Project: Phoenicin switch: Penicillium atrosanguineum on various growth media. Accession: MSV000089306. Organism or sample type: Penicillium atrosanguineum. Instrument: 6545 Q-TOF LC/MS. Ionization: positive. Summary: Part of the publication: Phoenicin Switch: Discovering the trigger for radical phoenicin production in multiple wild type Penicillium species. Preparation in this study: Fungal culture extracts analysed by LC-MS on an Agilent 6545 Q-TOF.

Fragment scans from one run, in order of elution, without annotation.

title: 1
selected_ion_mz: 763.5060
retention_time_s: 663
mass_to_charge: [60.0436,101.0703,102.0904,763.5167]
I: [62,999,136,277]

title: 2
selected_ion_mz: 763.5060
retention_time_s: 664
mass_to_charge: [59.0593,60.0436,101.0701,102.0905]
I: [48,100,999,101]

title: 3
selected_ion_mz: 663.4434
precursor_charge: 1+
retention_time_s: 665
mass_to_charge: [495.2704,496.2628,551.3253,551.7840,607.3878,608.3937,663.4501]
I: [116,66,328,37,894,56,999]

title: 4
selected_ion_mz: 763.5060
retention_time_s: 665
mass_to_charge: [60.0436,101.0702,102.0904,763.5134]
I: [44,999,115,243]

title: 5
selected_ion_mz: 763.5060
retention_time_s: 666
mass_to_charge: [59.0595,60.0436,101.0701]
I: [253,253,999]

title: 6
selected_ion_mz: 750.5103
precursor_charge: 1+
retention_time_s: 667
mass_to_charge: [60.0432,87.0899,88.0754]
I: [227,59,999]

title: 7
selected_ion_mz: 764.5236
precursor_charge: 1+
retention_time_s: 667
mass_to_charge: [60.0435,101.0701,102.0905,764.5325]
I: [533,405,999,245]

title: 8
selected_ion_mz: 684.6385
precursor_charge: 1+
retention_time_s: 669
mass_to_charge: [60.0433,265.2464,282.2803,630.6121,648.6277,666.6370,667.6407]
I: [44,41,150,41,118,999,70]

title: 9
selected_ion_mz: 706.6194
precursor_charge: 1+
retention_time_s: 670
mass_to_charge: [60.0431,296.1379,703.1528,706.6284]
I: [90,123,12,999]

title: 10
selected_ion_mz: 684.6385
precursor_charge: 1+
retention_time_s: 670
mass_to_charge: [60.0441,252.2711,282.2792,300.2898,384.3826,630.6158,648.6269,666.6384,667.6487]
I: [244,46,196,97,62,50,176,999,84]

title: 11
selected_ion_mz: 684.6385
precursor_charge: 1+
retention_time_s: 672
mass_to_charge: [60.0433,282.2797,384.3828,426.3896,648.6273,666.6391,667.6414,684.6479]
I: [269,246,63,77,170,999,86,661]

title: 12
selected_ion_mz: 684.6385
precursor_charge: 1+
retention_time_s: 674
mass_to_charge: [60.0430,264.2618,282.2781,300.2928,630.6080,648.6265,666.6382,667.6484,684.6486]
I: [126,48,164,74,63,89,999,91,544]

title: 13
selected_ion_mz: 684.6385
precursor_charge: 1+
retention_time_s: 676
mass_to_charge: [264.2731,426.4002,648.6139,666.6346,667.6416,668.0786,682.2677]
I: [108,162,134,999,160,88,119]

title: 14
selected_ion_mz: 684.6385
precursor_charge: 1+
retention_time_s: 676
mass_to_charge: [74.0610,264.2661,265.2505,282.2799,283.2849,284.1757,318.3001,602.5209,618.6104,648.6256,649.5297,653.2609,666.6385,667.6422,667.9982,684.6474]
I: [52,97,139,292,71,41,67,69,43,117,40,57,999,143,54,710]

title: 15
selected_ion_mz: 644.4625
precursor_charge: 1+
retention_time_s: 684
mass_to_charge: [59.0722,60.0782,102.0552,160.0957,162.1082,200.1284,319.1605,344.2402,372.2296,403.2523,412.3786,417.2716,456.3625,467.3776,472.3671,486.3386,487.3344,515.3810,528.3885,542.3841,556.4219,570.4310,571.4376,584.4529,598.4642,599.4720,626.4597,627.4704]
I: [406,184,146,323,169,181,191,273,168,108,95,44,513,115,135,54,68,999,645,63,86,135,252,141,49,255,362,585]

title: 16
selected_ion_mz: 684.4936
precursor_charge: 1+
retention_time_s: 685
mass_to_charge: [639.5077,666.4981,666.6282,667.5003,668.5073,684.5024]
I: [56,21,88,427,49,999]

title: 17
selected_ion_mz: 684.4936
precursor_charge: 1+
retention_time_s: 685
mass_to_charge: [319.1693,456.3701,571.3917,638.4871,639.5067,666.4888,666.6384,667.5001,668.5105]
I: [92,83,52,61,116,130,414,999,61]

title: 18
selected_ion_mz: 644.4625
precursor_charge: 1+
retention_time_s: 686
mass_to_charge: [58.0630,59.0724,117.0785,131.0939,156.1367,160.0957,200.1276,202.1430,260.1485,274.1628,316.2129,319.1641,332.1687,344.2406,402.2382,403.2580,406.2405,417.2721,474.3826,515.3804,515.5110,516.1071,516.3824,528.3843,570.3933,571.4393,572.5574,584.4462,585.9830,598.4223,599.4743,600.4772,626.4569,627.0289,627.4716,644.4702]
I: [95,510,240,111,200,56,195,205,302,137,105,201,142,235,50,157,64,81,47,999,50,106,122,499,89,92,61,202,48,65,403,71,402,93,951,503]

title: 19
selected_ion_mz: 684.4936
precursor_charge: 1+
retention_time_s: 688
mass_to_charge: [375.2899,666.4922,666.6461,666.6696,667.4979,668.4977,668.8380,684.5002]
I: [24,55,26,29,366,17,26,999]

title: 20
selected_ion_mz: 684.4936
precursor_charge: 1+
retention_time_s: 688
mass_to_charge: [59.0720,74.0580,333.1740,456.3625,474.3674,528.3798,584.4539,638.4747,639.5086,666.4951,666.6393,667.4981,668.4997]
I: [59,68,52,58,66,70,57,98,309,239,287,999,120]

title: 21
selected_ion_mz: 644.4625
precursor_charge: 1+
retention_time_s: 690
mass_to_charge: [59.0731,102.0549,117.0771,162.1120,200.1278,202.1404,236.1457,260.1485,274.1625,316.2133,319.1573,332.1706,344.2447,374.2129,403.2505,456.3650,458.3141,474.3813,486.7552,490.3609,515.3805,516.3813,528.3868,543.4142,570.4335,571.4418,576.5391,584.4096,584.4449,596.7075,599.4740,600.4773,610.4545,626.4645,627.4703,644.4706]
I: [695,69,341,259,83,164,139,197,205,116,375,216,138,189,203,204,98,127,85,79,999,209,168,65,175,83,101,237,91,63,806,107,80,280,726,597]

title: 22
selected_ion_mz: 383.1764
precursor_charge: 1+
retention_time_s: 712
mass_to_charge: [293.1067,368.1602,383.1814]
I: [150,128,999]

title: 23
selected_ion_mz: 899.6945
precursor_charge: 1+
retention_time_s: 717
mass_to_charge: [109.1000,235.1324,263.2309,301.2106,301.2393,319.2593,529.0316,597.4849,598.4816,619.4573,621.4802,831.6021,832.1304,899.7066]
I: [151,38,131,45,82,80,26,100,22,190,111,77,22,999]

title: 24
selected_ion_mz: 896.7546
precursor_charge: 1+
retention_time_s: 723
mass_to_charge: [263.2343,337.2676,597.4784,599.5021,600.5037,601.5145,879.7394,880.7382]
I: [43,62,45,999,98,61,269,102]

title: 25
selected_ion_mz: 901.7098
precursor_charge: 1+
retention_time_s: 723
mass_to_charge: [88.0755,161.1299,163.1099,175.1494,201.1610,262.2212,303.2284,597.4061,599.5025,601.4871,621.4857,622.4920,782.3602,896.0955,901.7233]
I: [66,101,24,55,36,19,23,11,126,53,206,41,32,14,999]

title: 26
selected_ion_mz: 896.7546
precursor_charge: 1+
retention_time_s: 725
mass_to_charge: [245.2236,337.2708,597.4737,599.5036,600.5097,601.5238,879.7446,880.7408,896.7681]
I: [47,94,73,999,45,72,238,42,630]

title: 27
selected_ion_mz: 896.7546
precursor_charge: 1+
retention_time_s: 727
mass_to_charge: [97.0997,485.3917,597.4888,599.5005,600.5071,601.5164,615.4608,850.6236,851.6263,879.7400,896.7671]
I: [43,42,137,999,135,104,41,87,41,312,594]

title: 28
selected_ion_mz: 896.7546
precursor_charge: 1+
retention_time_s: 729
mass_to_charge: [81.0690,99.0779,102.0905,105.0728,243.2085,263.2351,523.4512,597.4900,599.5029,600.5010,601.5154,617.5095,833.6171,850.6241,851.6160,861.7381,879.7446]
I: [122,74,129,49,103,42,52,68,999,57,141,62,53,183,52,80,376]

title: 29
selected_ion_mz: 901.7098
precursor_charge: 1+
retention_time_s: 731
mass_to_charge: [833.5975,834.6163,883.6423]
I: [957,358,999]

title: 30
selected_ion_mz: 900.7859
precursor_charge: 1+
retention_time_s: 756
mass_to_charge: [60.0430,102.0921,265.2574,601.5260,601.6057,601.6735,601.7837,602.5131,603.5308,836.6230,836.6630,837.6630,854.6587,883.7748,900.7994]
I: [22,41,21,100,15,9,28,16,84,32,20,21,60,108,999]

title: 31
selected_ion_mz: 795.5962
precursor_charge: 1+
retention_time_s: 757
mass_to_charge: [67.0553,109.1034,113.0555,135.1163,195.0970,247.2460,491.3790,493.3883,513.3495,514.0204,515.3662,601.5164,601.6449,619.9219,623.4940,625.4705,727.5052,791.1213]
I: [326,41,78,143,664,259,189,259,459,83,999,313,127,51,294,177,311,69]

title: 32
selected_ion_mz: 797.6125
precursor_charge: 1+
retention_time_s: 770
mass_to_charge: [60.0438,67.0524,69.0708,71.0869,85.1034,97.0993,149.1336,195.0987,196.1000,207.1111,460.5070,493.4042,513.3564,515.3684,515.8978,516.3732,542.3757,603.5325,625.5139,795.9144,797.6241]
I: [59,129,16,22,17,29,34,254,38,51,22,51,20,318,19,72,34,79,178,23,999]

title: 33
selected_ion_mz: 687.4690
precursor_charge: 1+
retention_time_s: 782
mass_to_charge: [60.0431,67.0523,97.1025,109.1010,135.1188,155.0938,163.1450,195.0996,383.2348,405.2241,405.4118,405.4793,406.7769,493.3844,515.3713]
I: [92,150,51,140,56,118,107,331,51,402,100,44,43,169,999]

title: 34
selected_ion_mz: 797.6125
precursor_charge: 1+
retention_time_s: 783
mass_to_charge: [60.0430,109.0997,119.0870,135.1170,195.0945,493.3961,496.3946,515.3701,517.3953,603.5300,625.5151,797.6233]
I: [187,142,27,127,87,127,98,255,91,48,154,999]

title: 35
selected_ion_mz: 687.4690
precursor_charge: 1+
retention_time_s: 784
mass_to_charge: [67.0525,109.0996,155.1069,164.1530,195.0993,247.2405,363.2098,405.2284,406.2333,459.3364,493.4423,515.3685,516.3757,518.1821,518.6307,687.4751]
I: [206,124,57,140,614,197,53,358,134,42,103,999,166,63,57,734]

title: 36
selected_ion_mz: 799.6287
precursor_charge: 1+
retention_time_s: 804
mass_to_charge: [60.0431,133.0960,155.1104,195.0994,223.9692,265.2522,481.7979,493.3956,495.4022,515.1737,515.3707,516.0135,517.3804,604.2982,605.5461,627.4974,628.5366,794.9990]
I: [461,473,154,999,374,497,360,445,574,166,897,117,556,49,322,905,105,109]

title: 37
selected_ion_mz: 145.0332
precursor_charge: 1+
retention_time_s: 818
mass_to_charge: [55.9336,62.9269,62.9819,103.9543,104.0089]
I: [104,46,999,49,717]

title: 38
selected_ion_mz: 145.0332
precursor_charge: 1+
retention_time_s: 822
mass_to_charge: [62.9817,96.9605,103.9546,104.0085]
I: [135,134,45,999]

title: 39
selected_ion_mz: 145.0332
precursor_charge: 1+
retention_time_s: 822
mass_to_charge: [55.9342,62.9817,96.9602,103.9562,104.0090]
I: [99,999,68,102,582]

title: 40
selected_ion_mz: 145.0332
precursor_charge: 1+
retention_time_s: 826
mass_to_charge: [62.9820,96.9609,103.9561,104.0092]
I: [167,240,79,999]
